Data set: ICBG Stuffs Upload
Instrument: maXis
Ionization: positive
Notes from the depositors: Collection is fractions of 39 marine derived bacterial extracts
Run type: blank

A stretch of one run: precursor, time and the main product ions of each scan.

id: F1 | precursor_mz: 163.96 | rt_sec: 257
Peak m/z | Relative intensity
----- | -----
88.95 | 35
94.07 | 40
106.97 | 48
115.97 | 53
116.01 | 8
116.93 | 58
117.07 | 47
119.95 | 57
122.68 | 21
124.98 | 59
125.01 | 36
130.01 | 47
133.98 | 100
134.94 | 37
135.98 | 31
138.95 | 40
143.48 | 48
143.98 | 48
146.18 | 21
149.12 | 45
154.96 | 36
155.46 | 56
//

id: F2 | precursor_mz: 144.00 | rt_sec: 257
Peak m/z | Relative intensity
----- | -----
96.46 | 5
104.03 | 37
106.49 | 29
106.96 | 53
115.98 | 43
116.93 | 100
120.94 | 61
121.86 | 32
133.98 | 67
134.94 | 57
138.96 | 62
//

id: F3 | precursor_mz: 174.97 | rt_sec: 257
Peak m/z | Relative intensity
----- | -----
58.12 | 16
62.31 | 11
66.54 | 20
78.57 | 20
100.93 | 21
107.96 | 23
114.28 | 16
115.97 | 22
116.94 | 14
117.54 | 8
118.21 | 17
118.94 | 20
120.95 | 26
121.94 | 21
122.95 | 35
123.96 | 24
125.97 | 15
133.44 | 15
134.97 | 19
136.98 | 16
138.67 | 23
138.92 | 16
138.95 | 100
140.95 | 14
141.47 | 6
142.98 | 23
144.00 | 17
149.99 | 18
154.96 | 18
156.97 | 49
156.97 | 31
157.25 | 6
158.96 | 21
166.95 | 17
167.97 | 7
174.98 | 55
//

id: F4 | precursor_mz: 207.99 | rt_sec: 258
Peak m/z | Relative intensity
----- | -----
68.14 | 27
96.60 | 42
97.30 | 15
100.95 | 50
104.96 | 45
113.97 | 60
115.01 | 52
120.95 | 44
121.96 | 30
126.96 | 49
127.99 | 24
132.90 | 47
137.73 | 67
138.97 | 100
140.96 | 27
150.91 | 36
152.96 | 40
156.97 | 46
156.99 | 39
160.90 | 38
175.93 | 39
176.98 | 41
186.96 | 36
195.05 | 17
195.19 | 10
195.38 | 10
195.81 | 11
//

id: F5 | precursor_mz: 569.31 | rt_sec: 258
Peak m/z | Relative intensity
----- | -----
152.97 | 24
261.06 | 23
266.30 | 17
287.18 | 20
316.86 | 20
322.21 | 15
350.87 | 29
371.86 | 19
375.10 | 20
375.19 | 15
379.84 | 16
389.84 | 21
390.08 | 4
395.49 | 24
397.65 | 9
400.84 | 32
402.53 | 19
432.85 | 26
436.60 | 21
454.87 | 10
456.23 | 5
471.83 | 17
483.60 | 16
545.93 | 24
565.99 | 15
566.78 | 15
569.32 | 100
//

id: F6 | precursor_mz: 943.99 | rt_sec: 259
Peak m/z | Relative intensity
----- | -----
140.08 | 36
160.04 | 4
168.98 | 33
317.93 | 28
348.48 | 32
385.51 | 16
389.81 | 24
395.48 | 29
507.49 | 29
644.75 | 24
656.73 | 38
669.67 | 60
769.02 | 22
777.63 | 32
805.61 | 13
826.20 | 31
836.10 | 13
896.22 | 11
943.99 | 100
//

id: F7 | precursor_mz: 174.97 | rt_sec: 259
Peak m/z | Relative intensity
----- | -----
51.12 | 36
61.33 | 44
79.11 | 58
83.47 | 46
89.78 | 24
93.21 | 36
100.95 | 64
103.72 | 50
115.97 | 57
116.48 | 66
116.94 | 57
120.96 | 40
122.95 | 54
124.98 | 51
128.96 | 38
135.48 | 41
135.94 | 41
136.93 | 31
138.95 | 100
139.95 | 67
140.45 | 26
141.22 | 22
142.99 | 62
143.48 | 23
149.12 | 67
152.00 | 52
152.96 | 37
154.96 | 68
156.96 | 40
157.96 | 57
158.97 | 98
158.99 | 33
159.34 | 52
170.96 | 38
172.97 | 51
174.97 | 48
//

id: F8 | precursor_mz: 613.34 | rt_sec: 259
Peak m/z | Relative intensity
----- | -----
175.98 | 23
195.10 | 30
221.05 | 30
229.40 | 30
301.21 | 39
309.96 | 30
367.05 | 27
369.37 | 28
411.94 | 34
426.85 | 24
432.92 | 26
438.25 | 23
445.79 | 30
455.94 | 32
472.86 | 15
472.89 | 12
485.74 | 28
485.84 | 12
488.61 | 32
489.82 | 23
497.79 | 32
498.77 | 5
500.80 | 35
512.73 | 29
517.30 | 30
552.38 | 23
574.77 | 32
613.34 | 100
//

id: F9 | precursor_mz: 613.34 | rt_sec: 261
Peak m/z | Relative intensity
----- | -----
144.00 | 17
167.19 | 5
189.09 | 15
191.03 | 27
262.03 | 14
265.15 | 22
284.98 | 3
298.18 | 29
334.04 | 20
367.92 | 15
368.89 | 20
380.81 | 25
397.35 | 20
436.81 | 8
440.08 | 8
465.68 | 30
476.30 | 27
476.38 | 22
477.51 | 20
489.56 | 32
510.79 | 31
526.29 | 23
527.80 | 22
548.78 | 14
613.15 | 23
613.33 | 100
613.37 | 23
//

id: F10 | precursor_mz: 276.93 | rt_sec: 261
Peak m/z | Relative intensity
----- | -----
52.59 | 33
60.12 | 37
73.84 | 42
107.01 | 29
112.82 | 32
125.00 | 34
133.66 | 38
134.94 | 33
137.00 | 28
149.91 | 26
152.95 | 66
166.54 | 26
166.71 | 30
169.98 | 38
176.03 | 33
179.96 | 49
180.95 | 26
181.65 | 40
188.97 | 26
194.91 | 24
198.93 | 33
198.96 | 29
208.93 | 33
214.02 | 27
216.94 | 74
216.98 | 33
230.92 | 27
231.42 | 26
234.95 | 100
235.95 | 32
243.90 | 32
246.93 | 28
248.94 | 30
251.91 | 30
253.96 | 28
277.04 | 26
//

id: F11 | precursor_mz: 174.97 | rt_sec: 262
Peak m/z | Relative intensity
----- | -----
47.72 | 5
56.30 | 12
63.42 | 13
72.05 | 18
94.99 | 17
101.61 | 12
104.70 | 2
106.97 | 41
115.97 | 17
116.93 | 15
118.22 | 6
120.94 | 16
120.96 | 17
121.94 | 19
125.98 | 14
133.98 | 17
134.22 | 3
138.95 | 25
139.95 | 6
143.98 | 18
148.95 | 17
150.17 | 5
150.95 | 16
156.96 | 41
156.99 | 14
157.97 | 14
158.97 | 21
163.96 | 19
164.47 | 22
168.93 | 15
170.97 | 18
174.97 | 100
174.99 | 17
//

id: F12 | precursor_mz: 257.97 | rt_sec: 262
Peak m/z | Relative intensity
----- | -----
66.96 | 23
124.97 | 25
132.93 | 32
134.40 | 22
150.15 | 24
151.03 | 9
157.52 | 6
157.55 | 8
166.47 | 17
169.02 | 35
174.10 | 37
180.93 | 28
182.43 | 33
184.07 | 27
187.92 | 22
189.45 | 34
198.92 | 83
200.92 | 28
203.00 | 23
208.93 | 28
215.23 | 28
216.93 | 68
217.93 | 35
218.93 | 22
219.00 | 23
234.95 | 100
236.94 | 61
236.96 | 42
237.25 | 19
248.38 | 12
252.95 | 47
254.99 | 29
//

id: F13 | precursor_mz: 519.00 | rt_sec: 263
Peak m/z | Relative intensity
----- | -----
68.11 | 49
74.12 | 49
88.92 | 52
95.01 | 84
150.97 | 86
168.98 | 49
209.09 | 52
229.92 | 51
229.93 | 48
247.93 | 59
248.91 | 48
249.00 | 45
250.91 | 55
256.46 | 51
259.97 | 47
271.93 | 48
285.83 | 56
295.89 | 52
302.46 | 44
320.91 | 65
321.93 | 90
325.24 | 65
339.48 | 100
340.93 | 52
362.96 | 48
376.49 | 53
377.46 | 70
395.49 | 58
399.86 | 61
401.52 | 53
417.83 | 53
431.92 | 55
442.47 | 53
451.96 | 54
452.95 | 83
515.97 | 46
//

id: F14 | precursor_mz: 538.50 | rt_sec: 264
Peak m/z | Relative intensity
----- | -----
95.01 | 39
151.45 | 30
210.52 | 35
247.94 | 32
250.91 | 35
256.97 | 34
288.86 | 32
304.91 | 32
312.48 | 50
319.92 | 32
321.96 | 29
329.48 | 50
339.47 | 76
339.98 | 61
342.41 | 39
342.91 | 38
348.50 | 49
356.29 | 49
368.45 | 46
386.49 | 31
386.96 | 31
389.95 | 31
395.49 | 100
395.98 | 34
397.91 | 29
404.93 | 33
413.91 | 44
433.94 | 29
453.95 | 71
460.19 | 34
471.94 | 34
477.27 | 29
507.89 | 31
509.90 | 41
510.86 | 30
520.80 | 53
//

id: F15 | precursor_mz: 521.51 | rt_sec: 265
Peak m/z | Relative intensity
----- | -----
95.02 | 44
153.00 | 48
168.97 | 48
229.92 | 41
234.90 | 48
238.95 | 39
244.45 | 47
250.92 | 44
263.45 | 60
277.89 | 43
283.47 | 48
302.46 | 63
312.46 | 59
319.95 | 44
337.95 | 58
339.48 | 47
342.93 | 64
344.92 | 59
348.49 | 100
349.97 | 49
358.93 | 46
386.48 | 56
396.50 | 51
410.30 | 57
422.52 | 42
427.85 | 52
429.76 | 61
432.93 | 49
453.96 | 53
454.95 | 42
457.82 | 43
473.95 | 50
474.95 | 46
486.29 | 49
488.82 | 40
502.27 | 40
//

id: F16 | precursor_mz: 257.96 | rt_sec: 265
Peak m/z | Relative intensity
----- | -----
77.87 | 28
79.73 | 32
100.05 | 24
114.77 | 38
128.08 | 36
181.19 | 7
190.11 | 35
194.42 | 26
195.08 | 24
198.91 | 46
198.93 | 35
199.92 | 31
200.92 | 31
201.40 | 7
212.92 | 33
213.92 | 27
216.93 | 35
217.92 | 66
218.94 | 90
234.95 | 100
235.07 | 33
235.93 | 29
236.95 | 51
251.08 | 28
254.96 | 38
//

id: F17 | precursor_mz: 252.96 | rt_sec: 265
Peak m/z | Relative intensity
----- | -----
50.58 | 13
81.35 | 15
89.91 | 16
118.96 | 16
134.92 | 15
137.05 | 16
138.96 | 17
142.79 | 12
143.63 | 19
152.51 | 16
158.92 | 17
168.92 | 21
169.43 | 16
173.93 | 12
176.94 | 20
180.91 | 13
181.93 | 18
186.94 | 14
198.93 | 80
199.92 | 15
200.92 | 15
206.93 | 15
208.94 | 15
216.94 | 15
216.97 | 15
218.95 | 14
221.92 | 20
230.92 | 23
231.45 | 21
232.97 | 17
234.95 | 100
234.99 | 18
235.95 | 15
236.94 | 19
252.95 | 18
252.98 | 20
//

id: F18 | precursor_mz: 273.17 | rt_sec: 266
Peak m/z | Relative intensity
----- | -----
60.88 | 20
116.92 | 21
134.11 | 28
140.92 | 25
141.29 | 8
146.46 | 27
161.10 | 28
169.10 | 31
169.14 | 35
179.91 | 30
180.92 | 41
185.79 | 10
191.95 | 23
198.93 | 49
198.97 | 21
199.95 | 18
204.92 | 36
204.95 | 22
208.93 | 28
212.92 | 30
216.91 | 27
216.94 | 44
217.98 | 8
218.89 | 25
219.24 | 9
230.94 | 24
233.07 | 18
234.96 | 100
237.29 | 15
270.92 | 29
273.17 | 18
//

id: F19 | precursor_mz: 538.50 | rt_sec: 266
Peak m/z | Relative intensity
----- | -----
95.01 | 42
208.46 | 51
210.92 | 38
223.71 | 40
229.92 | 43
238.96 | 44
256.97 | 46
263.91 | 38
292.47 | 53
302.47 | 46
302.95 | 45
312.46 | 100
317.94 | 41
320.46 | 46
330.47 | 39
330.84 | 44
339.48 | 48
339.98 | 52
372.85 | 50
375.81 | 40
376.47 | 43
386.48 | 62
392.82 | 40
395.47 | 88
413.94 | 40
414.48 | 45
418.09 | 44
433.93 | 42
443.99 | 44
451.48 | 50
454.93 | 41
456.84 | 48
458.82 | 49
470.49 | 52
498.58 | 40
527.98 | 46
//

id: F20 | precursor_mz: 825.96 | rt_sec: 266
Peak m/z | Relative intensity
----- | -----
202.96 | 21
211.92 | 32
212.29 | 17
231.95 | 25
252.93 | 30
263.75 | 26
266.88 | 13
284.90 | 28
286.90 | 23
335.90 | 15
359.91 | 21
369.89 | 17
440.95 | 27
469.99 | 17
543.93 | 29
563.91 | 11
565.97 | 16
581.87 | 23
581.94 | 11
582.93 | 16
602.72 | 11
615.71 | 31
622.76 | 18
646.70 | 25
682.71 | 12
686.73 | 19
693.95 | 14
694.73 | 13
694.96 | 20
705.83 | 13
746.85 | 20
769.67 | 13
785.77 | 18
789.98 | 14
819.24 | 25
825.94 | 100
//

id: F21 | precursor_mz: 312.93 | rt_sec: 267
Peak m/z | Relative intensity
----- | -----
58.36 | 29
95.08 | 26
114.54 | 33
126.10 | 24
126.37 | 30
186.92 | 34
197.88 | 22
216.94 | 27
223.44 | 34
240.90 | 33
242.92 | 21
247.04 | 22
250.88 | 29
254.87 | 46
257.90 | 34
258.89 | 63
258.91 | 28
258.95 | 28
260.90 | 19
264.92 | 31
269.92 | 34
275.89 | 31
276.91 | 100
277.91 | 25
281.90 | 40
286.91 | 26
288.91 | 23
293.13 | 23
294.87 | 21
294.92 | 37
294.95 | 27
295.76 | 18
295.92 | 35
296.92 | 28
308.90 | 41
312.93 | 29
//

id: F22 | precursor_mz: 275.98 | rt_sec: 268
Peak m/z | Relative intensity
----- | -----
47.93 | 20
56.94 | 22
58.31 | 13
116.93 | 17
125.61 | 24
127.85 | 24
134.94 | 19
136.93 | 21
138.96 | 29
152.14 | 20
156.98 | 20
158.93 | 29
161.06 | 12
162.94 | 22
168.93 | 25
183.06 | 27
188.32 | 24
194.92 | 14
194.95 | 26
198.92 | 20
198.94 | 24
199.93 | 30
200.92 | 21
207.10 | 20
208.92 | 25
212.92 | 24
216.94 | 100
217.93 | 22
218.96 | 27
223.93 | 24
225.41 | 32
225.94 | 21
234.95 | 70
252.96 | 28
253.97 | 12
260.91 | 24
//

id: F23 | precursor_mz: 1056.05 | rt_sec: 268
Peak m/z | Relative intensity
----- | -----
79.95 | 27
120.12 | 17
135.05 | 77
617.67 | 19
650.31 | 55
663.66 | 18
702.67 | 12
713.03 | 31
735.48 | 34
763.77 | 34
818.74 | 28
823.58 | 24
823.64 | 25
887.68 | 42
943.99 | 100
944.10 | 43
945.03 | 21
947.01 | 40
987.69 | 26
994.19 | 41
1054.02 | 25
//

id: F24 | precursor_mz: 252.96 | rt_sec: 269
Peak m/z | Relative intensity
----- | -----
48.59 | 21
71.08 | 28
120.95 | 18
122.42 | 22
128.99 | 15
134.04 | 26
134.94 | 22
143.79 | 20
145.24 | 18
150.91 | 18
158.60 | 19
168.92 | 17
168.95 | 17
174.93 | 19
174.98 | 55
175.06 | 23
177.40 | 22
177.64 | 16
186.95 | 15
191.02 | 21
196.92 | 18
198.93 | 75
199.93 | 16
200.91 | 19
208.92 | 20
214.92 | 27
216.94 | 79
217.43 | 22
218.93 | 23
222.42 | 18
233.57 | 15
234.69 | 22
234.95 | 100
235.95 | 16
250.94 | 18
252.96 | 50
//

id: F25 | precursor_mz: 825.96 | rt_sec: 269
Peak m/z | Relative intensity
----- | -----
149.95 | 23
229.88 | 34
246.78 | 18
263.90 | 18
265.90 | 23
274.91 | 26
337.94 | 24
347.00 | 22
424.72 | 24
433.93 | 31
487.73 | 31
497.60 | 35
578.98 | 15
581.99 | 21
582.93 | 29
583.92 | 25
590.77 | 21
594.20 | 15
594.73 | 21
619.69 | 26
636.75 | 22
666.71 | 24
673.93 | 23
682.73 | 29
684.71 | 31
692.85 | 44
693.94 | 41
694.98 | 18
701.72 | 23
719.68 | 21
740.69 | 25
822.02 | 19
822.79 | 32
825.73 | 24
825.96 | 100
826.08 | 31
//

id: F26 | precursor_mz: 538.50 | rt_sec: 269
Peak m/z | Relative intensity
----- | -----
141.88 | 52
151.99 | 54
155.98 | 49
168.97 | 56
189.00 | 48
234.60 | 44
268.96 | 38
292.48 | 40
302.47 | 100
312.46 | 48
320.88 | 49
320.92 | 44
329.46 | 45
330.95 | 48
330.98 | 43
332.88 | 56
339.48 | 60
348.50 | 44
350.88 | 45
359.37 | 44
368.51 | 64
376.49 | 47
386.48 | 72
395.48 | 72
395.98 | 45
401.04 | 49
404.47 | 51
404.49 | 51
408.87 | 40
420.33 | 52
428.82 | 42
433.96 | 45
442.47 | 43
444.15 | 50
451.49 | 44
494.24 | 46
//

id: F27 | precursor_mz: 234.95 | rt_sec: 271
Peak m/z | Relative intensity
----- | -----
55.70 | 22
90.00 | 51
104.96 | 63
110.43 | 58
113.02 | 21
121.95 | 55
126.97 | 63
152.96 | 37
156.94 | 27
156.98 | 100
158.95 | 40
158.98 | 63
159.09 | 34
166.35 | 36
166.93 | 90
168.92 | 52
174.97 | 66
180.92 | 69
180.96 | 24
182.93 | 40
184.96 | 61
186.94 | 60
190.92 | 18
191.94 | 73
194.91 | 57
198.93 | 48
200.92 | 52
200.95 | 60
208.91 | 46
214.77 | 82
216.94 | 60
218.93 | 37
231.95 | 69
232.96 | 49
234.93 | 72
234.96 | 43
//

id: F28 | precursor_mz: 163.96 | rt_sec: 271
Peak m/z | Relative intensity
----- | -----
98.97 | 32
115.98 | 62
116.94 | 21
120.92 | 34
120.93 | 42
124.98 | 48
125.47 | 59
133.98 | 45
134.94 | 82
134.96 | 39
142.98 | 100
143.05 | 14
143.98 | 42
150.92 | 30
154.05 | 35
154.90 | 34
159.57 | 14
//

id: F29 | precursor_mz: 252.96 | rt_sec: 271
Peak m/z | Relative intensity
----- | -----
52.78 | 16
115.01 | 22
121.20 | 27
127.94 | 16
135.09 | 18
136.49 | 22
142.52 | 14
148.92 | 20
153.53 | 23
154.39 | 22
156.97 | 26
158.94 | 26
174.99 | 18
181.92 | 22
194.91 | 18
196.93 | 18
198.20 | 16
198.93 | 44
199.93 | 18
205.04 | 18
213.93 | 18
215.56 | 16
216.94 | 18
216.98 | 17
217.94 | 25
221.92 | 22
224.99 | 18
230.89 | 20
230.94 | 16
234.95 | 100
235.95 | 18
236.95 | 28
239.93 | 20
250.93 | 18
252.95 | 26
252.96 | 18
//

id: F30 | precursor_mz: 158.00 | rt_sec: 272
Peak m/z | Relative intensity
----- | -----
55.37 | 58
60.39 | 35
65.77 | 48
93.52 | 27
96.04 | 27
98.10 | 72
98.13 | 22
98.54 | 17
99.99 | 11
104.10 | 46
106.97 | 49
116.48 | 47
116.93 | 79
118.93 | 77
120.92 | 37
124.97 | 62
125.47 | 65
133.98 | 100
134.48 | 65
134.92 | 36
134.94 | 48
135.94 | 43
135.99 | 37
139.04 | 11
139.91 | 25
142.98 | 72
155.95 | 55
//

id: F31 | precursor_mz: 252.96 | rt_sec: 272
Peak m/z | Relative intensity
----- | -----
46.29 | 18
77.89 | 15
87.64 | 13
89.90 | 16
112.93 | 17
113.82 | 16
119.66 | 15
145.96 | 20
152.37 | 18
153.11 | 16
159.17 | 14
159.83 | 18
169.10 | 19
171.33 | 13
174.91 | 14
181.91 | 14
186.93 | 14
198.93 | 54
199.91 | 28
200.93 | 15
204.42 | 14
205.79 | 14
205.93 | 15
208.92 | 18
216.93 | 14
216.95 | 28
218.96 | 15
230.93 | 16
232.93 | 17
234.95 | 100
235.96 | 13
240.13 | 14
248.94 | 14
249.94 | 20
252.93 | 17
252.95 | 41
//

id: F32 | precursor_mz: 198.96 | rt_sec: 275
Peak m/z | Relative intensity
----- | -----
48.26 | 12
73.03 | 14
94.21 | 11
94.24 | 13
109.74 | 16
109.78 | 16
111.17 | 12
113.60 | 13
116.46 | 12
116.93 | 12
120.96 | 38
122.95 | 34
127.18 | 16
132.97 | 14
134.93 | 13
134.96 | 15
138.63 | 12
138.96 | 42
138.99 | 12
139.95 | 29
140.96 | 32
150.95 | 14
152.95 | 13
155.92 | 19
156.96 | 100
158.97 | 55
159.97 | 14
166.95 | 12
168.97 | 25
174.98 | 41
175.78 | 13
175.98 | 12
176.98 | 22
178.00 | 18
192.99 | 26
194.91 | 15
//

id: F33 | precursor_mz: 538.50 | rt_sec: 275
Peak m/z | Relative intensity
----- | -----
95.01 | 46
95.02 | 48
168.98 | 51
184.07 | 65
215.97 | 63
225.03 | 56
238.96 | 53
238.99 | 64
249.93 | 44
252.87 | 48
312.46 | 64
313.81 | 48
325.00 | 47
330.48 | 51
339.48 | 67
339.51 | 60
342.74 | 73
342.90 | 48
349.00 | 77
368.46 | 100
376.49 | 42
377.47 | 52
377.89 | 58
386.46 | 56
390.31 | 59
391.96 | 51
395.49 | 48
404.75 | 68
410.36 | 68
419.85 | 62
442.48 | 51
442.50 | 42
460.79 | 46
477.47 | 62
479.81 | 67
484.74 | 56
//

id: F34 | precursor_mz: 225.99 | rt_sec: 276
Peak m/z | Relative intensity
----- | -----
77.44 | 32
91.37 | 24
91.91 | 42
96.94 | 10
99.43 | 29
101.95 | 40
104.96 | 43
111.75 | 40
111.81 | 5
118.93 | 33
120.95 | 51
122.96 | 40
133.98 | 43
138.96 | 96
140.98 | 19
156.97 | 48
157.00 | 21
157.97 | 29
163.94 | 15
165.03 | 29
165.92 | 43
170.96 | 43
174.99 | 26
184.45 | 45
184.96 | 15
185.97 | 16
192.95 | 38
192.97 | 100
200.94 | 23
202.96 | 35
212.91 | 32
//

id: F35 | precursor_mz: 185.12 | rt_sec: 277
Peak m/z | Relative intensity
----- | -----
49.93 | 47
53.23 | 39
97.96 | 75
106.96 | 61
116.93 | 32
116.97 | 48
117.93 | 34
120.94 | 26
120.96 | 45
124.98 | 42
125.48 | 43
125.96 | 23
125.99 | 35
126.96 | 47
133.98 | 100
134.94 | 42
134.98 | 37
135.90 | 7
135.98 | 47
138.95 | 27
138.97 | 29
139.95 | 38
142.98 | 93
144.08 | 43
155.46 | 33
156.97 | 37
158.98 | 41
164.47 | 46
170.96 | 24
171.03 | 29
174.97 | 46
175.04 | 47
175.43 | 32
176.97 | 34
177.36 | 13
//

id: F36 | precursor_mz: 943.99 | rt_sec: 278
Peak m/z | Relative intensity
----- | -----
76.18 | 12
133.09 | 18
279.78 | 17
397.15 | 5
424.52 | 19
451.51 | 20
461.00 | 29
613.11 | 17
622.72 | 14
677.96 | 18
716.67 | 22
725.72 | 23
756.09 | 16
780.70 | 22
804.14 | 28
825.96 | 12
827.00 | 29
851.45 | 23
858.02 | 11
894.46 | 5
900.02 | 29
902.00 | 7
921.99 | 14
944.00 | 100
944.37 | 21
//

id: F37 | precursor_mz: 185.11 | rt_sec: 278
Peak m/z | Relative intensity
----- | -----
88.96 | 47
89.47 | 42
97.96 | 88
98.46 | 34
107.46 | 97
107.97 | 65
111.14 | 27
113.97 | 36
116.93 | 56
118.95 | 44
120.95 | 35
124.98 | 57
125.52 | 34
125.97 | 51
133.98 | 100
134.01 | 52
134.94 | 40
135.75 | 25
135.97 | 55
136.07 | 31
136.22 | 30
136.94 | 46
138.97 | 33
142.99 | 77
143.99 | 44
145.98 | 51
147.90 | 38
151.94 | 40
154.49 | 48
155.96 | 65
156.96 | 42
158.96 | 41
165.03 | 48
173.47 | 51
173.96 | 66
178.92 | 60
//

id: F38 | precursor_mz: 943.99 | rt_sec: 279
Peak m/z | Relative intensity
----- | -----
323.11 | 17
338.13 | 26
442.45 | 15
442.56 | 20
444.40 | 8
595.06 | 11
625.11 | 15
642.26 | 5
649.92 | 11
680.00 | 12
737.80 | 11
770.01 | 8
790.97 | 16
879.10 | 22
902.02 | 6
904.98 | 10
905.20 | 8
923.02 | 10
927.41 | 10
943.97 | 100
944.01 | 52
944.08 | 20
944.13 | 16
//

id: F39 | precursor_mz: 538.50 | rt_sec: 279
Peak m/z | Relative intensity
----- | -----
111.08 | 35
146.69 | 34
175.99 | 29
200.90 | 33
218.95 | 29
235.47 | 28
270.92 | 34
283.05 | 28
288.00 | 30
292.48 | 28
292.50 | 31
293.98 | 34
301.94 | 28
311.47 | 31
320.46 | 38
320.48 | 32
326.93 | 31
339.47 | 100
358.47 | 28
372.82 | 29
377.47 | 29
382.89 | 33
404.50 | 37
404.53 | 31
424.47 | 30
424.80 | 29
431.96 | 36
436.14 | 31
442.99 | 42
451.48 | 60
451.51 | 38
453.94 | 32
460.47 | 30
491.35 | 35
499.31 | 31
501.86 | 43
//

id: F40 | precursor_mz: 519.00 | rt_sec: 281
Peak m/z | Relative intensity
----- | -----
112.08 | 61
168.65 | 56
178.32 | 41
185.95 | 57
190.44 | 48
246.92 | 56
249.01 | 90
256.45 | 54
256.97 | 45
285.19 | 45
292.48 | 74
312.51 | 100
321.48 | 50
329.47 | 71
330.96 | 68
339.50 | 68
346.80 | 55
348.49 | 68
362.93 | 52
377.58 | 45
383.94 | 49
386.98 | 50
388.03 | 61
392.01 | 44
393.84 | 45
394.78 | 70
395.48 | 51
413.93 | 49
416.32 | 63
416.80 | 52
417.93 | 48
423.34 | 49
428.14 | 46
435.92 | 51
444.86 | 52
454.93 | 56
//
